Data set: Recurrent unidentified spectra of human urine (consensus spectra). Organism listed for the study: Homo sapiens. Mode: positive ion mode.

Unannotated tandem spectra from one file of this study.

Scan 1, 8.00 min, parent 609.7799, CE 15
"609.7790","999"
"601.2716","102"
"600.7742","67"
"533.2883","63"
"524.7462","91"
"513.1414","66"
"481.3546","61"
"458.7876","51"
"420.7386","60"
"338.0316","62"
"315.3302","59"
"189.9684","59"
"181.1721","54"
"163.0112","60"
"155.8489","45"
"119.0210","62"
"84.9054","35"

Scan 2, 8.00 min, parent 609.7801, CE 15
"609.7784","999"
"601.7660","65"
"601.2693","80"
"600.7733","75"
"582.4705","34"
"572.5440","31"
"524.7435","82"
"492.1797","36"
"383.8687","29"
"366.9311","36"
"365.2897","33"
"362.4103","35"
"300.1908","20"
"299.9901","34"
"214.1295","67"
"120.9373","31"
"107.0902","32"
"69.9869","33"
"66.8856","22"

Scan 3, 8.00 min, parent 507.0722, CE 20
"507.0679","50"
"351.0323","999"
"313.0854","36"
"265.1158","87"

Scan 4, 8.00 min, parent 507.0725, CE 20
"507.0734","44"
"351.0329","999"
"313.0862","34"

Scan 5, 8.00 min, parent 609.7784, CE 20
"609.7765","999"
"601.2687","160"
"600.7728","85"
"561.7502","83"
"558.1788","68"
"549.5210","72"
"528.4945","63"
"525.2458","278"
"524.7452","321"
"496.3046","46"
"438.1983","67"
"329.1566","73"
"268.1290","97"
"240.7508","65"
"214.1293","241"
"202.9169","53"
"178.0684","58"
"171.0760","141"
"143.0810","57"
"84.9749","50"
"79.9913","53"
"62.0720","49"

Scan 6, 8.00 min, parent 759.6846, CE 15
"759.6852","135"
"755.5537","34"
"694.3356","40"
"614.2674","35"
"511.2535","108"
"455.2336","38"
"454.2289","361"
"372.1517","323"
"357.1768","507"
"354.1423","38"
"339.1640","33"
"309.1483","36"
"292.0283","37"
"261.1189","41"
"250.8904","34"
"244.1298","47"
"244.0937","41"
"188.1112","57"
"187.1078","999"
"187.0720","46"
"179.1647","37"
"70.0653","159"

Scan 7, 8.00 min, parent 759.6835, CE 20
"755.2396","69"
"620.2021","58"
"619.9943","41"
"455.2343","57"
"454.2306","237"
"372.1504","257"
"358.1794","80"
"357.1769","543"
"354.1396","54"
"261.1194","98"
"243.1081","58"
"226.9984","44"
"219.0814","39"
"188.1110","74"
"187.1077","999"
"187.0712","83"
"186.0873","56"
"158.0294","44"
"88.0889","44"
"70.0653","276"
"63.9445","44"

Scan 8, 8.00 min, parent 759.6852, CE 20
"511.2514","37"
"455.2343","44"
"454.2295","278"
"373.1557","40"
"372.1519","183"
"358.1809","69"
"357.1771","483"
"354.1410","70"
"339.1668","31"
"261.1199","64"
"244.1294","31"
"243.1091","39"
"188.1114","56"
"187.1079","999"
"187.0715","107"
"186.0875","51"
"70.0653","310"

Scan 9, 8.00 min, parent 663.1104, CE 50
"258.0106","725"
"240.0000","999"
"221.9894","120"
"134.0122","52"
"116.0017","70"
"97.9911","35"

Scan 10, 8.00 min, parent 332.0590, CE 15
"332.0591","758"
"325.0532","335"
"314.0885","80"
"313.0855","687"
"311.0538","226"
"309.0757","108"
"308.0460","61"
"307.0427","613"
"303.0419","96"
"295.0750","261"
"291.0653","54"
"271.0750","488"
"258.0110","154"
"253.0644","111"
"240.0005","182"
"225.0695","316"
"209.0463","81"
"208.0429","999"
"184.0429","286"
"182.0272","106"
"166.0323","60"
"130.0501","83"

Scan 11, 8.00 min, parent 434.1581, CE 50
"331.0223","56"
"263.9806","38"
"184.0524","999"
"68.0496","352"

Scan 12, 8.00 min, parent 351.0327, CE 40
"258.0111","769"
"240.0005","999"
"221.9899","115"
"134.0127","158"
"116.0022","184"
"97.9916","80"

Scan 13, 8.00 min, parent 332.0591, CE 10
"332.0590","999"
"325.0532","30"
"314.0887","26"
"313.0856","216"
"311.0537","83"
"309.0757","30"
"307.0427","57"
"303.0418","17"
"295.0750","44"
"291.0653","14"
"271.0750","47"
"253.0643","12"
"240.0004","7"
"225.0695","48"
"208.0430","85"
"184.0429","53"
"130.0500","12"

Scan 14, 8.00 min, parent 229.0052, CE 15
"229.0052","109"
"201.0102","999"
"186.9831","137"
"182.9996","59"
"158.9884","171"

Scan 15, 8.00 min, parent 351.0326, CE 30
"307.0428","38"
"258.0111","650"
"240.0005","999"
"221.9899","107"

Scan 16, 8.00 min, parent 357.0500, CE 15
"357.0498","999"
"337.0437","15"
"313.0600","40"
"253.0637","10"
"228.0070","7"
"181.0849","8"
"181.0498","42"
"174.0140","206"

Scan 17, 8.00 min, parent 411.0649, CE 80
"258.0105","39"
"240.0003","75"
"233.9630","47"
"215.9522","341"
"214.9545","50"
"198.9738","66"
"188.9415","121"
"180.9630","36"
"152.0230","55"
"134.0126","819"
"116.0021","999"
"108.0445","70"
"97.9915","433"
"56.9650","251"

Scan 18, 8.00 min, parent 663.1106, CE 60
"258.0109","603"
"240.0003","999"
"221.9897","122"
"134.0126","213"
"116.0021","283"
"97.9915","133"

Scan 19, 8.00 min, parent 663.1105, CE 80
"258.0109","191"
"240.0004","281"
"221.9898","57"
"198.9738","53"
"152.0232","62"
"134.0126","826"
"116.0020","999"
"97.9915","462"
"56.9650","150"

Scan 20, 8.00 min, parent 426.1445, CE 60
"255.9727","108"
"254.9643","41"
"237.9621","48"
"221.9848","43"
"212.9543","221"
"114.0663","999"
"110.0714","38"
"68.0496","31"

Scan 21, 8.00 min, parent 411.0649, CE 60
"258.9710","55"
"258.0108","879"
"240.0003","999"
"233.9630","115"
"230.9758","107"
"228.9600","36"
"221.9897","139"
"215.9523","660"
"214.9547","90"
"152.0230","80"
"134.0126","935"
"116.0021","993"
"108.0443","36"
"108.0028","31"
"97.9915","421"
"56.9649","57"

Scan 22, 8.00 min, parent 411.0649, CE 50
"258.9708","87"
"258.0108","666"
"240.9603","34"
"240.0003","999"
"230.9758","93"
"221.9898","116"
"215.9522","153"
"134.0126","155"
"116.0021","193"
"97.9915","87"

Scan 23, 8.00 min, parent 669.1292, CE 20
"540.0383","145"
"522.0275","238"
"493.0954","95"
"429.0044","130"
"375.0128","61"
"369.0432","769"
"357.0497","765"
"351.0327","999"
"335.0677","220"
"325.0532","31"
"307.0430","54"
"174.0141","415"

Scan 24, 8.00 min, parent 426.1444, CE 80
"221.9847","135"
"213.9617","41"
"212.9542","490"
"211.9464","35"
"197.9432","72"
"184.9593","192"
"183.9514","32"
"151.9793","43"
"140.0165","45"
"114.0663","999"
"112.0215","37"
"110.0714","32"
"108.0444","37"
"104.0818","35"
"87.9065","32"
"86.0713","40"
"68.0495","39"

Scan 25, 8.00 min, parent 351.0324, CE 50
"258.0109","592"
"240.0003","999"
"221.9898","143"
"198.9738","33"
"152.0232","43"
"134.0126","748"
"116.0021","954"
"97.9915","451"
"56.9650","33"

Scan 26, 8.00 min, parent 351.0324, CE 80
"198.9738","48"
"152.0232","39"
"134.0126","750"
"116.0020","999"
"97.9915","476"
"56.9649","496"

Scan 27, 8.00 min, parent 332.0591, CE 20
"325.0534","309"
"313.0857","194"
"309.0760","58"
"308.9005","63"
"308.0459","54"
"307.0428","530"
"295.0751","123"
"271.0751","350"
"258.0111","309"
"254.0485","47"
"253.0645","78"
"240.0005","338"
"225.0695","180"
"221.9900","52"
"210.0586","50"
"209.0464","80"
"208.0430","999"
"184.0430","177"
"182.0273","153"
"166.0324","86"
"140.0167","75"
"130.0501","60"

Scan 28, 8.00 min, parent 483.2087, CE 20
"483.2086","999"
"465.1359","28"
"307.1766","373"
"290.1503","15"

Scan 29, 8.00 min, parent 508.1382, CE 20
"508.1386","999"
"352.0312","13"
"351.0324","21"
"332.1065","389"
"266.1195","46"
"265.1161","65"
"198.0583","18"

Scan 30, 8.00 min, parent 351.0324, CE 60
"258.0109","125"
"240.0003","244"
"221.9898","52"
"198.9738","56"
"180.9632","33"
"152.0232","40"
"134.0126","751"
"116.0020","999"
"97.9915","486"
"56.9649","94"

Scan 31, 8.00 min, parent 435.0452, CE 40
"406.9895","31"
"349.0336","53"
"331.0228","999"
"329.0070","51"
"305.9899","70"
"287.9798","36"
"273.9647","73"
"263.9806","100"
"68.0497","440"

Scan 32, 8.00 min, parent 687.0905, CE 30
"540.0367","105"
"522.0264","448"
"499.0110","475"
"498.0271","98"
"494.0325","171"
"481.0006","177"
"446.9927","97"
"429.0044","999"
"393.0249","187"
"392.9993","100"
"391.0247","155"
"375.0135","525"
"374.0174","114"
"373.0149","356"
"331.0243","487"
"331.0060","187"
"325.0140","126"
"263.9657","323"
"257.9728","278"
"245.9551","230"
"239.9625","298"
"130.0498","132"

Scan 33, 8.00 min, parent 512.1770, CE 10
"512.1764","999"
"168.1021","64"

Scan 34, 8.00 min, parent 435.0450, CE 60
"295.9575","61"
"277.9472","32"
"273.9647","56"
"263.9805","102"
"245.9700","55"
"221.9700","110"
"190.0324","66"
"166.0319","39"
"116.0018","33"
"68.0497","999"

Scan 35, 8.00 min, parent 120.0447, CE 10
"120.0447","999"
"102.0134","12"
"92.9623","6"
"92.0498","73"
"61.0399","11"

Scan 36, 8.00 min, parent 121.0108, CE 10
"121.0109","999"
"98.0239","14"
"95.0494","9"
"89.0186","17"
"61.0399","19"

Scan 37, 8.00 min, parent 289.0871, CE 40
"289.0870","999"
"231.0820","891"

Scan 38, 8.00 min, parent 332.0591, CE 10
"332.0588","999"
"325.0529","33"
"314.0886","27"
"313.9057","9"
"313.0854","216"
"311.0535","84"
"309.0761","31"
"308.0457","8"
"307.0426","63"
"303.0416","15"
"295.0749","45"
"291.0644","18"
"271.0749","50"
"253.0641","9"
"240.0003","9"
"225.0695","52"
"221.9913","8"
"210.0581","7"
"208.0429","89"
"184.0430","50"
"156.0656","10"
"130.0498","13"

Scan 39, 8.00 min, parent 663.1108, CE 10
"663.1103","999"
"534.0674","19"
"480.0748","53"
"369.0427","37"
"351.0321","68"

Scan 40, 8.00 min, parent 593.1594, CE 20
"593.1594","547"
"464.1169","81"
"420.1272","73"
"410.1240","171"
"369.0432","543"
"352.0359","44"
"351.0326","999"
"325.0534","111"
"307.0427","205"

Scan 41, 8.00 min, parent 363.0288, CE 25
"321.0068","41"
"309.1813","65"
"302.9965","34"
"241.0500","288"
"239.0344","300"
"223.0394","199"
"221.0238","999"
"187.0618","37"
"86.0965","30"

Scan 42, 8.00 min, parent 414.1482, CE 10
"414.1482","999"
"269.0742","9"
"213.1231","7"

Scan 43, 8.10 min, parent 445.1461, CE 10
"445.1456","999"
"280.1209","9"

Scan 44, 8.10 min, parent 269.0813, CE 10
"269.0813","128"
"264.0759","584"
"251.2010","33"
"246.0654","999"
"228.0549","128"
"227.0490","39"

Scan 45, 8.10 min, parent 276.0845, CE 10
"276.0843","999"
"271.0485","10"
"264.0594","10"
"253.0383","26"
"252.8944","18"
"222.9448","8"
"216.9406","10"
"201.8759","5"
"178.2274","30"
"174.9676","11"
"159.8377","9"
"158.0574","26"
"121.9722","7"
"107.0876","10"
"83.8915","10"
"72.0918","10"
"69.0123","10"

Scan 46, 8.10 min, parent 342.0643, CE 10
"342.0638","853"
"319.9737","50"
"301.1405","33"
"296.9583","39"
"211.1435","33"
"185.0453","38"
"184.0417","999"
"165.0512","34"

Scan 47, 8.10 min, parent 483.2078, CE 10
"483.2089","999"
"454.9178","17"
"419.4566","19"
"323.0327","84"
"318.7049","17"
"315.6677","23"
"279.7072","15"
"265.1175","24"
"260.8778","19"
"240.2237","16"
"165.9871","18"
"121.0353","11"

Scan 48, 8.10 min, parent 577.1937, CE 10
"458.8823","41"
"409.7125","39"
"335.0672","999"
"303.7698","41"
"265.1158","72"
"240.0036","33"
"166.1234","45"
"84.9981","45"

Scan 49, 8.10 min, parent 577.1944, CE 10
"335.0906","41"
"335.0673","999"

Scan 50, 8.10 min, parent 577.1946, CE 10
"335.0675","999"
"265.1160","38"

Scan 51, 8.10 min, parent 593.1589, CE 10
"593.1587","999"
"588.6678","16"
"587.0128","16"
"585.0922","20"
"484.0223","16"
"454.8286","17"
"407.0547","15"
"404.7670","14"
"390.0877","17"
"351.0317","42"
"335.0674","33"
"281.1465","37"
"211.1978","17"
"131.1666","13"
"122.8563","9"
"80.0090","16"
"71.9172","10"

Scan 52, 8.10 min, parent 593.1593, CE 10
"593.1584","999"
"576.9983","15"
"497.6056","17"
"495.9032","16"
"410.1233","16"
"406.1937","18"
"398.0975","18"
"378.8438","17"
"369.2551","17"
"361.3205","18"
"351.0325","46"
"335.0667","28"
"314.1539","16"
"299.8288","17"
"281.1459","31"
"265.1160","22"
"256.1838","18"
"137.8763","16"
"135.0916","10"
"119.0851","18"
"102.0979","15"

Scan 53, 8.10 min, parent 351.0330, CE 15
"351.0341","254"
"348.0702","50"
"328.0360","34"
"325.0538","999"
"307.0432","182"
"281.0275","33"
"258.0114","591"
"240.0009","43"

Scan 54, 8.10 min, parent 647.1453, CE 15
"335.0672","999"

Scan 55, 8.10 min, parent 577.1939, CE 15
"370.0045","49"
"335.0671","999"
"326.0129","32"
"265.1159","46"

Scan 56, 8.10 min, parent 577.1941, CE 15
"335.0672","999"
"265.1158","40"

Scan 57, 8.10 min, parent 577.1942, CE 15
"335.0673","999"

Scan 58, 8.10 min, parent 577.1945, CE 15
"335.0673","999"

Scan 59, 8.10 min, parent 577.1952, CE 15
"446.7852","30"
"370.0032","61"
"351.0333","44"
"335.0675","999"
"326.0139","40"
"265.1160","36"

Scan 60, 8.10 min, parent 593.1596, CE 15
"593.1593","999"
"583.5439","25"
"466.5044","15"
"464.1169","35"
"446.3287","27"
"420.1256","21"
"410.1238","68"
"405.8949","25"
"369.0431","123"
"351.0327","397"
"299.2605","24"
"289.7678","20"
"241.0485","24"
"102.1281","27"
"101.8558","26"
"80.0303","13"
